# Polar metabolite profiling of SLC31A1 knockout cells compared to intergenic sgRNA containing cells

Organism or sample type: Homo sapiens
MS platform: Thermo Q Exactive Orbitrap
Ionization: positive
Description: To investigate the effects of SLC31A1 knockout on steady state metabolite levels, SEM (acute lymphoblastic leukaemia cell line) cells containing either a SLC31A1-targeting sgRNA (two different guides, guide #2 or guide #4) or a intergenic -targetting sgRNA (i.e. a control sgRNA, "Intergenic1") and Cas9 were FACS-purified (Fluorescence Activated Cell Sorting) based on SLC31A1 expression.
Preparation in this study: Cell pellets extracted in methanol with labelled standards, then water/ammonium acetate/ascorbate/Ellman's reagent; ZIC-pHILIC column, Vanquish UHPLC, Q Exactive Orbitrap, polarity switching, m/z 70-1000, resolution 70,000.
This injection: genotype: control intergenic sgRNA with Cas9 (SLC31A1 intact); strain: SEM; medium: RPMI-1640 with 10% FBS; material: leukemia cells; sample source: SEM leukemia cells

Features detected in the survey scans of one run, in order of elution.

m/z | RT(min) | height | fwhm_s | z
241.104 | 2.60 | 2.0e5 | 29 | -
125.090 | 2.60 | 1.5e5 | 15 | -
128.082 | 2.60 | 1.4e5 | 20 | -
327.138 | 2.60 | 1.1e5 | 17 | -
110.060 | 2.62 | 2.1e5 | 16 | -
119.081 | 2.62 | 2.1e5 | 19 | -
299.951 | 2.62 | 1.7e5 | 15 | -
413.079 | 2.62 | 1.1e5 | 21 | -
208.016 | 2.64 | 1.1e6 | 16 | 1
85.076 | 2.64 | 6.4e5 | 3 | -
116.016 | 2.64 | 2.0e5 | 13 | -
165.048 | 2.64 | 1.8e5 | 14 | -
187.097 | 2.64 | 1.5e5 | 33 | -
204.123 | 2.64 | 1.4e5 | 40 | -
199.144 | 2.64 | 1.1e5 | 29 | -
168.123 | 2.66 | 8.6e5 | 10 | -
89.060 | 2.66 | 4.8e5 | 12 | -
170.045 | 2.66 | 4.4e5 | 16 | -
397.155 | 2.66 | 2.7e5 | 26 | -
188.055 | 2.66 | 1.9e5 | 19 | -
203.081 | 2.66 | 1.9e5 | 20 | -
438.050 | 2.66 | 1.2e5 | 22 | -
191.081 | 2.66 | 1.1e5 | 14 | -
120.081 | 2.66 | 1.1e5 | 23 | -
130.086 | 2.68 | 5.4e5 | 19 | -
182.045 | 2.68 | 3.4e5 | 16 | -
212.105 | 2.68 | 1.2e5 | 24 | -
223.096 | 2.68 | 1.1e5 | 13 | -
137.082 | 2.69 | 4.1e5 | 7 | -
156.077 | 2.69 | 2.2e5 | 13 | -
179.093 | 2.69 | 1.9e5 | 12 | -
163.098 | 2.69 | 1.5e5 | 9 | -
123.066 | 2.69 | 1.4e5 | 5 | -
194.092 | 2.69 | 1.3e5 | 15 | -
211.144 | 2.69 | 1.1e5 | 36 | -
198.076 | 2.71 | 1.0e6 | 10 | 1
85.076 | 2.71 | 9.7e5 | 5 | -
112.087 | 2.71 | 4.8e5 | 9 | -
73.076 | 2.71 | 4.5e5 | 6 | -
98.071 | 2.71 | 4.4e5 | 8 | -
101.071 | 2.71 | 3.6e5 | 9 | -
206.139 | 2.71 | 3.2e5 | 12 | -
102.066 | 2.71 | 2.4e5 | 7 | -
229.154 | 2.71 | 2.4e5 | 51 | -
140.034 | 2.71 | 2.1e5 | 13 | -
172.072 | 2.71 | 2.0e5 | 12 | -
469.201 | 2.71 | 1.2e5 | 29 | -
437.046 | 2.73 | 6.0e5 | 24 | -
194.081 | 2.73 | 2.9e5 | 17 | -
124.063 | 2.73 | 2.0e5 | 20 | -
165.077 | 2.73 | 1.4e5 | 7 | -
221.092 | 2.73 | 1.2e5 | 9 | -
187.060 | 2.75 | 7.7e5 | 16 | -
100.076 | 2.75 | 5.5e5 | 50 | -
568.991 | 2.75 | 3.6e5 | 23 | 1
185.128 | 2.75 | 2.4e5 | 15 | -
523.209 | 2.75 | 1.3e5 | 34 | -
155.070 | 2.75 | 1.1e5 | 47 | -
142.086 | 2.77 | 2.5e5 | 89 | -
459.029 | 2.77 | 1.4e5 | 21 | -
395.036 | 2.77 | 1.1e5 | 17 | -
217.061 | 2.77 | 1.1e5 | 12 | -
298.096 | 2.79 | 6.9e5 | 15 | 1
111.055 | 2.79 | 4.6e5 | 12 | -
217.107 | 2.81 | 2.8e5 | 24 | -
140.107 | 2.81 | 1.2e5 | 38 | -
133.028 | 2.81 | 1.1e5 | 10 | -
237.087 | 2.81 | 1.1e5 | 37 | -
206.066 | 2.81 | 1.1e5 | 7 | -
169.097 | 2.83 | 8.8e5 | 15 | 1
96.044 | 2.83 | 3.3e5 | 12 | -
178.050 | 2.83 | 2.4e5 | 15 | -
243.134 | 2.83 | 1.6e5 | 24 | -
433.030 | 2.83 | 1.5e5 | 23 | -
314.180 | 2.83 | 1.4e5 | 36 | -
228.048 | 2.83 | 1.1e5 | 17 | -
366.075 | 2.85 | 3.5e5 | 23 | 1
190.098 | 2.85 | 3.2e5 | 16 | -
213.087 | 2.85 | 3.2e5 | 16 | -
157.050 | 2.85 | 1.9e5 | 26 | -
157.061 | 2.87 | 8.4e5 | 12 | -
501.228 | 2.87 | 1.6e5 | 41 | -
147.080 | 2.87 | 1.5e5 | 72 | -
291.141 | 2.87 | 1.1e5 | 19 | -
143.045 | 2.87 | 1.1e5 | 10 | -
395.139 | 2.89 | 2.4e5 | 16 | -
399.170 | 2.89 | 2.3e5 | 43 | -
175.054 | 2.89 | 2.0e5 | 19 | -
284.934 | 2.89 | 1.9e5 | 59 | -
212.087 | 2.89 | 1.5e5 | 29 | -
173.081 | 2.89 | 1.5e5 | 29 | -
224.103 | 2.89 | 1.4e5 | 24 | -
121.076 | 2.89 | 1.2e5 | 16 | -
85.076 | 2.91 | 8.4e5 | 5 | -
208.154 | 2.91 | 6.4e5 | 15 | -
194.117 | 2.91 | 5.3e5 | 122 | -
103.087 | 2.91 | 3.8e5 | 9 | -
184.097 | 2.91 | 3.4e5 | 14 | -
118.050 | 2.91 | 3.4e5 | 8 | -
74.060 | 2.91 | 2.6e5 | 16 | -
229.104 | 2.91 | 1.4e5 | 40 | -
245.092 | 2.91 | 1.3e5 | 15 | -
139.039 | 2.91 | 1.1e5 | 40 | -
158.117 | 2.93 | 6.2e5 | 10 | -
170.081 | 2.93 | 4.6e5 | 13 | -
190.050 | 2.93 | 3.6e5 | 22 | -
180.065 | 2.93 | 3.5e5 | 19 | -
313.136 | 2.93 | 3.2e5 | 23 | -
174.076 | 2.93 | 2.5e5 | 21 | -
345.162 | 2.93 | 2.2e5 | 46 | -
140.071 | 2.93 | 2.0e5 | 23 | -
430.997 | 2.93 | 1.7e5 | 15 | -
86.096 | 2.93 | 1.6e5 | 58 | -
229.082 | 2.93 | 1.5e5 | 23 | -
125.090 | 2.93 | 1.4e5 | 20 | -
140.082 | 2.95 | 9.2e5 | 5 | -
196.060 | 2.95 | 9.1e5 | 28 | 1
98.071 | 2.95 | 7.8e5 | 9 | -
137.082 | 2.95 | 7.2e5 | 5 | -
126.066 | 2.95 | 4.5e5 | 9 | -
152.082 | 2.95 | 4.4e5 | 19 | -
155.092 | 2.95 | 4.3e5 | 6 | -
102.066 | 2.95 | 4.3e5 | 5 | -
73.076 | 2.95 | 3.9e5 | 16 | -
156.077 | 2.95 | 3.7e5 | 6 | -
154.097 | 2.95 | 3.6e5 | 9 | -
179.093 | 2.95 | 3.4e5 | 10 | -
165.077 | 2.95 | 3.3e5 | 6 | -
110.071 | 2.95 | 3.3e5 | 30 | -
138.066 | 2.95 | 3.2e5 | 8 | -
181.049 | 2.95 | 2.9e5 | 10 | -
153.077 | 2.95 | 2.7e5 | 9 | -
182.092 | 2.95 | 2.6e5 | 16 | -
194.104 | 2.95 | 2.5e5 | 9 | -
195.088 | 2.95 | 2.5e5 | 12 | -
193.108 | 2.95 | 2.3e5 | 9 | -
123.066 | 2.95 | 2.2e5 | 6 | -
117.066 | 2.95 | 2.1e5 | 16 | -
163.098 | 2.95 | 2.0e5 | 12 | -
164.082 | 2.95 | 1.9e5 | 19 | -
168.077 | 2.95 | 1.9e5 | 26 | -
175.098 | 2.95 | 1.9e5 | 9 | -
178.097 | 2.95 | 1.8e5 | 13 | -
139.098 | 2.95 | 1.7e5 | 12 | -
180.077 | 2.95 | 1.7e5 | 10 | -
149.082 | 2.95 | 1.7e5 | 19 | -
165.066 | 2.95 | 1.5e5 | 40 | -
129.066 | 2.95 | 1.5e5 | 19 | -
125.034 | 2.95 | 1.5e5 | 13 | -
191.093 | 2.95 | 1.5e5 | 35 | -
148.087 | 2.95 | 1.4e5 | 9 | -
142.097 | 2.95 | 1.3e5 | 8 | -
178.071 | 2.95 | 1.3e5 | 9 | -
145.043 | 2.95 | 1.3e5 | 21 | -
135.055 | 2.95 | 1.2e5 | 19 | -
89.071 | 2.95 | 1.2e5 | 9 | -
145.097 | 2.95 | 1.1e5 | 27 | -
134.081 | 2.97 | 4.1e5 | 14 | -
409.015 | 2.97 | 2.4e5 | 17 | -
282.206 | 2.97 | 2.0e5 | 23 | -
79.021 | 2.97 | 1.8e5 | 12 | -
296.087 | 2.97 | 1.7e5 | 20 | -
219.026 | 2.97 | 1.3e5 | 7 | -
181.061 | 2.97 | 1.3e5 | 34 | -
235.118 | 2.97 | 1.2e5 | 23 | -
251.016 | 2.97 | 1.1e5 | 10 | -
163.039 | 2.99 | 4.1e5 | 12 | -
159.076 | 2.99 | 3.4e5 | 13 | -
169.049 | 2.99 | 2.5e5 | 12 | -
271.115 | 2.99 | 2.4e5 | 17 | -
257.149 | 2.99 | 2.2e5 | 126 | -
150.055 | 2.99 | 2.1e5 | 15 | -
537.020 | 2.99 | 1.3e5 | 35 | -
268.960 | 3.00 | 7.9e5 | 59 | -
144.065 | 3.00 | 5.7e5 | 19 | -
231.123 | 3.00 | 4.9e5 | 17 | -
192.069 | 3.00 | 4.8e5 | 14 | -
265.070 | 3.00 | 3.7e5 | 15 | -
761.990 | 3.00 | 2.4e5 | 20 | 1
202.107 | 3.00 | 1.9e5 | 36 | -
158.081 | 3.00 | 1.9e5 | 49 | -
455.178 | 3.00 | 1.8e5 | 24 | -
371.091 | 3.00 | 1.7e5 | 16 | -
338.080 | 3.00 | 1.2e5 | 12 | -
125.017 | 3.00 | 1.2e5 | 8 | -
150.058 | 3.00 | 1.2e5 | 15 | -
167.034 | 3.00 | 1.1e5 | 40 | -
213.112 | 3.02 | 3.0e5 | 17 | -
90.055 | 3.02 | 2.1e5 | 16 | -
227.055 | 3.02 | 1.9e5 | 20 | -
370.044 | 3.02 | 1.5e5 | 49 | -
228.086 | 3.02 | 1.2e5 | 44 | -
259.114 | 3.02 | 1.2e5 | 24 | -
141.102 | 3.04 | 1.3e5 | 16 | -
184.060 | 3.06 | 3.6e5 | 23 | -
601.265 | 3.06 | 1.4e5 | 40 | -
215.066 | 3.06 | 1.4e5 | 9 | -
513.227 | 3.06 | 1.3e5 | 16 | -
541.234 | 3.06 | 1.3e5 | 33 | -
313.123 | 3.06 | 1.2e5 | 14 | -
85.076 | 3.08 | 5.5e5 | 5 | -
167.093 | 3.08 | 4.7e5 | 13 | -
250.051 | 3.08 | 4.0e5 | 66 | -
242.066 | 3.08 | 3.8e5 | 28 | -
224.055 | 3.08 | 3.1e5 | 15 | -
137.023 | 3.08 | 2.1e5 | 13 | -
215.139 | 3.08 | 2.0e5 | 17 | -
105.074 | 3.08 | 1.6e5 | 100 | -
160.097 | 3.08 | 1.1e5 | 63 | -
120.065 | 3.10 | 8.6e5 | 64 | -
97.040 | 3.10 | 6.7e5 | 9 | -
246.170 | 3.10 | 3.7e5 | 19 | -
166.086 | 3.10 | 2.0e5 | 24 | -
119.060 | 3.10 | 1.5e5 | 15 | -
471.203 | 3.10 | 1.2e5 | 44 | -
189.066 | 3.12 | 1.1e6 | 14 | 1
190.107 | 3.12 | 8.2e5 | 131 | -
86.060 | 3.12 | 5.5e5 | 107 | -
248.134 | 3.12 | 4.6e5 | 17 | -
324.064 | 3.12 | 3.5e5 | 20 | -
179.103 | 3.12 | 3.0e5 | 10 | -
281.113 | 3.12 | 2.0e5 | 15 | -
218.081 | 3.12 | 1.7e5 | 20 | -
399.064 | 3.12 | 1.6e5 | 20 | -
160.087 | 3.12 | 1.6e5 | 14 | -
97.076 | 3.14 | 7.0e5 | 12 | -
157.170 | 3.14 | 6.3e5 | 46 | -
138.055 | 3.14 | 5.4e5 | 17 | -
170.092 | 3.14 | 4.0e5 | 15 | -
529.233 | 3.14 | 2.4e5 | 24 | -
171.055 | 3.14 | 2.1e5 | 13 | -
204.087 | 3.14 | 2.0e5 | 30 | -
239.175 | 3.14 | 1.3e5 | 24 | -
355.063 | 3.16 | 5.9e5 | 15 | 1
238.107 | 3.16 | 2.6e5 | 14 | -
182.081 | 3.16 | 1.2e5 | 112 | -
124.112 | 3.18 | 1.9e5 | 21 | -
235.060 | 3.18 | 1.8e5 | 14 | -
270.315 | 3.20 | 1.0e6 | 56 | -
142.123 | 3.20 | 3.5e5 | 20 | -
188.128 | 3.20 | 3.2e5 | 21 | -
200.055 | 3.20 | 2.9e5 | 19 | -
199.108 | 3.20 | 2.7e5 | 24 | -
253.128 | 3.20 | 1.4e5 | 19 | -
188.092 | 3.22 | 4.6e5 | 15 | -
211.071 | 3.22 | 2.3e5 | 21 | -
172.054 | 3.22 | 2.2e5 | 13 | -
250.093 | 3.22 | 1.9e5 | 14 | -
433.330 | 3.22 | 1.5e5 | 117 | -
200.092 | 3.22 | 1.4e5 | 35 | -
170.117 | 3.24 | 9.0e5 | 20 | 1
128.034 | 3.24 | 1.5e5 | 8 | -
255.170 | 3.24 | 1.3e5 | 23 | -
146.081 | 3.26 | 3.9e5 | 14 | -
693.991 | 3.26 | 3.7e5 | 17 | -
210.040 | 3.26 | 3.1e5 | 13 | -
417.194 | 3.26 | 2.7e5 | 30 | -
128.070 | 3.26 | 2.5e5 | 34 | -
226.071 | 3.26 | 1.2e5 | 31 | -
162.076 | 3.28 | 7.5e5 | 17 | -
172.060 | 3.28 | 3.0e5 | 15 | -
271.318 | 3.28 | 2.2e5 | 46 | -
130.050 | 3.28 | 1.8e5 | 17 | -
212.106 | 3.28 | 1.1e5 | 15 | -
125.096 | 3.28 | 1.1e5 | 20 | -
189.123 | 3.28 | 1.1e5 | 27 | -
198.076 | 3.30 | 4.8e5 | 17 | -
154.086 | 3.30 | 2.8e5 | 92 | -
559.997 | 3.30 | 1.9e5 | 28 | 1
479.183 | 3.30 | 1.6e5 | 17 | -
132.102 | 3.30 | 1.2e5 | 60 | -
183.076 | 3.32 | 3.4e5 | 43 | -
155.045 | 3.32 | 1.5e5 | 27 | -
156.077 | 3.32 | 1.2e5 | 5 | -
372.031 | 3.32 | 1.2e5 | 27 | -
85.076 | 3.33 | 8.5e5 | 8 | -
103.086 | 3.33 | 4.1e5 | 22 | -
119.081 | 3.33 | 2.2e5 | 9 | -
164.067 | 3.33 | 1.7e5 | 49 | -
400.204 | 3.33 | 1.3e5 | 17 | -
259.128 | 3.33 | 1.3e5 | 23 | -
504.887 | 3.35 | 1.7e5 | 21 | -
113.023 | 3.35 | 1.5e5 | 13 | -
439.177 | 3.35 | 1.1e5 | 22 | -
355.144 | 3.37 | 3.8e5 | 15 | -
199.071 | 3.37 | 1.9e5 | 27 | -
131.027 | 3.37 | 1.7e5 | 7 | -
113.017 | 3.37 | 1.4e5 | 9 | -
365.008 | 3.37 | 1.2e5 | 27 | -
631.027 | 3.39 | 3.7e5 | 22 | 1
301.136 | 3.39 | 3.2e5 | 19 | -
331.147 | 3.39 | 1.6e5 | 21 | -
126.103 | 3.39 | 1.3e5 | 8 | -
166.050 | 3.39 | 1.3e5 | 77 | -
272.110 | 3.39 | 1.2e5 | 17 | -
139.087 | 3.41 | 4.2e5 | 14 | -
942.818 | 3.41 | 4.0e5 | 16 | 1
240.086 | 3.41 | 3.1e5 | 15 | -
327.047 | 3.41 | 2.8e5 | 13 | -
272.060 | 3.41 | 2.3e5 | 10 | -
255.097 | 3.41 | 1.9e5 | 15 | -
333.163 | 3.41 | 1.3e5 | 41 | -
561.993 | 3.41 | 1.1e5 | 17 | -
233.092 | 3.43 | 6.7e5 | 19 | -
223.071 | 3.43 | 1.8e5 | 23 | -
563.986 | 3.43 | 1.8e5 | 20 | -
315.070 | 3.43 | 1.3e5 | 25 | -
555.926 | 3.43 | 1.2e5 | 19 | -
170.045 | 3.45 | 6.5e5 | 15 | -
121.076 | 3.45 | 3.4e5 | 17 | -
393.065 | 3.45 | 1.3e5 | 9 | -
201.087 | 3.47 | 4.7e5 | 53 | -
211.140 | 3.47 | 4.7e5 | 24 | -
313.175 | 3.47 | 4.2e5 | 115 | -
242.284 | 3.47 | 2.2e5 | 42 | -
72.044 | 3.47 | 1.9e5 | 13 | -
157.072 | 3.47 | 1.7e5 | 12 | -
100.063 | 3.47 | 1.5e5 | 15 | -
139.073 | 3.47 | 1.4e5 | 18 | -
152.034 | 3.47 | 1.3e5 | 63 | -
157.043 | 3.47 | 1.2e5 | 20 | -
226.118 | 3.47 | 1.2e5 | 21 | -
204.123 | 3.49 | 6.5e5 | 27 | -
381.020 | 3.49 | 4.8e5 | 29 | 1
445.201 | 3.49 | 2.2e5 | 23 | -
142.050 | 3.49 | 2.1e5 | 37 | -
186.089 | 3.49 | 1.6e5 | 22 | -
187.108 | 3.49 | 1.4e5 | 24 | -
472.915 | 3.49 | 1.3e5 | 21 | -
259.092 | 3.49 | 1.1e5 | 36 | -
662.020 | 3.51 | 4.5e5 | 21 | -
207.074 | 3.51 | 2.3e5 | 9 | -
193.061 | 3.51 | 2.0e5 | 20 | -
926.821 | 3.51 | 2.0e5 | 10 | 1
114.055 | 3.51 | 1.8e5 | 16 | -
268.118 | 3.51 | 1.4e5 | 23 | -
100.039 | 3.51 | 1.2e5 | 59 | -
164.131 | 3.51 | 1.1e5 | 23 | -
910.848 | 3.53 | 1.1e6 | 20 | 1
149.071 | 3.53 | 8.2e5 | 16 | -
169.061 | 3.53 | 3.6e5 | 19 | -
173.092 | 3.53 | 1.7e5 | 45 | -
120.068 | 3.53 | 1.3e5 | 16 | -
481.941 | 3.55 | 2.5e5 | 39 | -
109.076 | 3.55 | 2.1e5 | 14 | -
248.103 | 3.55 | 1.7e5 | 18 | -
176.038 | 3.55 | 1.6e5 | 28 | -
155.093 | 3.55 | 1.1e5 | 17 | -
85.076 | 3.57 | 1.2e6 | 6 | -
98.071 | 3.57 | 7.6e5 | 5 | -
278.145 | 3.57 | 2.6e5 | 21 | -
97.652 | 3.57 | 1.2e5 | 6 | -
383.217 | 3.59 | 3.4e5 | 138 | -
134.060 | 3.59 | 2.8e5 | 16 | -
175.054 | 3.59 | 2.6e5 | 30 | -
896.846 | 3.59 | 1.9e5 | 25 | -
242.113 | 3.59 | 1.7e5 | 30 | -
153.074 | 3.59 | 1.3e5 | 14 | -
185.101 | 3.59 | 1.2e5 | 8 | -
377.145 | 3.59 | 1.2e5 | 17 | -
477.985 | 3.59 | 1.1e5 | 21 | -
914.842 | 3.59 | 1.1e5 | 10 | -
480.948 | 3.60 | 5.2e5 | 44 | -
150.066 | 3.60 | 2.7e5 | 10 | -
109.040 | 3.60 | 2.1e5 | 14 | -
445.734 | 3.60 | 1.8e5 | 8 | -
196.108 | 3.60 | 1.7e5 | 16 | -
380.012 | 3.60 | 1.4e5 | 25 | -
124.076 | 3.62 | 1.4e5 | 18 | -
114.068 | 3.62 | 1.4e5 | 12 | -
272.076 | 3.62 | 1.3e5 | 29 | -
182.045 | 3.62 | 1.1e5 | 12 | -
217.107 | 3.64 | 2.4e5 | 17 | -
119.090 | 3.64 | 2.3e5 | 148 | -
908.890 | 3.64 | 1.7e5 | 29 | 1
663.022 | 3.64 | 1.3e5 | 25 | 1
215.094 | 3.64 | 1.2e5 | 16 | -
227.055 | 3.64 | 1.1e5 | 23 | -
894.849 | 3.66 | 5.1e5 | 25 | 1
533.017 | 3.66 | 2.9e5 | 31 | -
251.081 | 3.66 | 1.8e5 | 15 | -
454.925 | 3.66 | 1.6e5 | 24 | -
97.652 | 3.66 | 1.6e5 | 10 | -
900.856 | 3.66 | 1.6e5 | 23 | -
90.091 | 3.66 | 1.3e5 | 86 | -
373.168 | 3.66 | 1.1e5 | 43 | -
450.901 | 3.66 | 1.1e5 | 17 | -
203.102 | 3.68 | 3.7e5 | 20 | -
121.040 | 3.68 | 3.1e5 | 18 | -
116.045 | 3.68 | 1.3e5 | 10 | -
681.481 | 3.68 | 1.2e5 | 84 | -
257.113 | 3.68 | 1.1e5 | 9 | -
467.910 | 3.70 | 9.5e5 | 31 | -
907.890 | 3.70 | 3.8e5 | 28 | -
116.070 | 3.70 | 2.2e5 | 33 | -
601.053 | 3.70 | 2.1e5 | 33 | -
470.899 | 3.70 | 1.4e5 | 16 | -
126.055 | 3.72 | 8.7e5 | 40 | -
145.072 | 3.72 | 4.3e5 | 14 | -
445.730 | 3.72 | 3.7e5 | 6 | -
